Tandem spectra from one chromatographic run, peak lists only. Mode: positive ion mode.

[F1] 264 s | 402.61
89.15 (24), 123.24 (24), 133.22 (19), 145.19 (15), 173.54 (11), 202.31 (100), 239.39 (84), 301.44 (11), 321.42 (11), 349.47 (14), 367.47 (17), 367.50 (20), 402.59 (15), 402.61 (49)

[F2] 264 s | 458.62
359.47 (16), 377.50 (22), 395.53 (15), 405.52 (29), 405.56 (14), 423.51 (18), 423.55 (53), 423.58 (16), 424.55 (14), 441.58 (28), 458.62 (18), 458.65 (23), 458.68 (100), 458.75 (16)

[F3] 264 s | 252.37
134.22 (17), 146.24 (39), 161.23 (10), 192.29 (25), 193.29 (39), 206.32 (63), 220.31 (10), 220.33 (7), 234.31 (10), 234.34 (15), 252.34 (100), 252.37 (33), 252.41 (38), 252.45 (35)

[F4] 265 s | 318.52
86.18 (2), 102.19 (1), 153.21 (1), 159.27 (2), 173.54 (3), 187.33 (5), 215.35 (2), 265.37 (1), 283.40 (3), 287.42 (3), 300.49 (3), 318.45 (4), 318.49 (26), 318.52 (100)

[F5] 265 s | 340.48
147.23 (4), 190.35 (8), 266.40 (5), 282.44 (20), 305.40 (6), 322.45 (8), 322.48 (7), 322.52 (7), 323.45 (5), 326.47 (4), 340.48 (9), 340.51 (41), 340.55 (100), 340.59 (11)

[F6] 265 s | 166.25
55.07 (3), 58.12 (4), 95.18 (9), 105.17 (33), 106.17 (3), 110.17 (6), 110.21 (9), 120.20 (7), 124.20 (4), 125.18 (5), 138.23 (51), 148.22 (10), 166.25 (100), 166.29 (27)

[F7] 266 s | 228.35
70.13 (80), 111.19 (75), 124.20 (29), 130.22 (24), 138.23 (25), 139.21 (68), 152.22 (32), 170.25 (27), 170.29 (60), 180.28 (25), 184.28 (29), 198.27 (45), 198.31 (41), 212.30 (100)

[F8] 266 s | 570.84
83.13 (25), 110.17 (11), 124.20 (48), 126.22 (13), 127.16 (9), 156.26 (17), 173.54 (29), 173.55 (26), 174.28 (35), 188.31 (51), 293.40 (24), 517.68 (10), 570.79 (100), 570.84 (20)

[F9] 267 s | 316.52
62.12 (5), 81.15 (6), 84.16 (3), 102.19 (100), 103.20 (3), 115.15 (5), 123.24 (23), 128.23 (4), 316.47 (2), 316.53 (64)

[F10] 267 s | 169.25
79.13 (7), 81.15 (22), 83.13 (5), 95.18 (7), 107.19 (5), 109.17 (100), 111.15 (62), 123.20 (30), 127.20 (5), 137.16 (5), 141.19 (4), 151.23 (32), 169.22 (27), 169.25 (17)

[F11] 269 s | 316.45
62.12 (5), 81.15 (6), 84.16 (3), 102.19 (100), 115.15 (5), 123.24 (25), 128.23 (4), 184.35 (2), 316.52 (69)

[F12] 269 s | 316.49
62.12 (6), 81.15 (6), 84.16 (4), 102.19 (100), 115.15 (5), 123.24 (24), 128.23 (4), 184.35 (2), 316.47 (2), 316.52 (69)

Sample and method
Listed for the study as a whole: Synechococcus, environmental samples
Acquired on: Orbitrap ID-X
Preparation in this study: Solid-phase extraction (PPL) of marine DOM and algal extracts; LC-MS/MS on Orbitrap ID-X, positive mode, data-dependent MS2.
This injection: extract: PPL solid-phase extraction; method: Orbitrap ID-X, positive mode, MS2
Dataset: DOM Interlab-LCMS 2021 - lab13
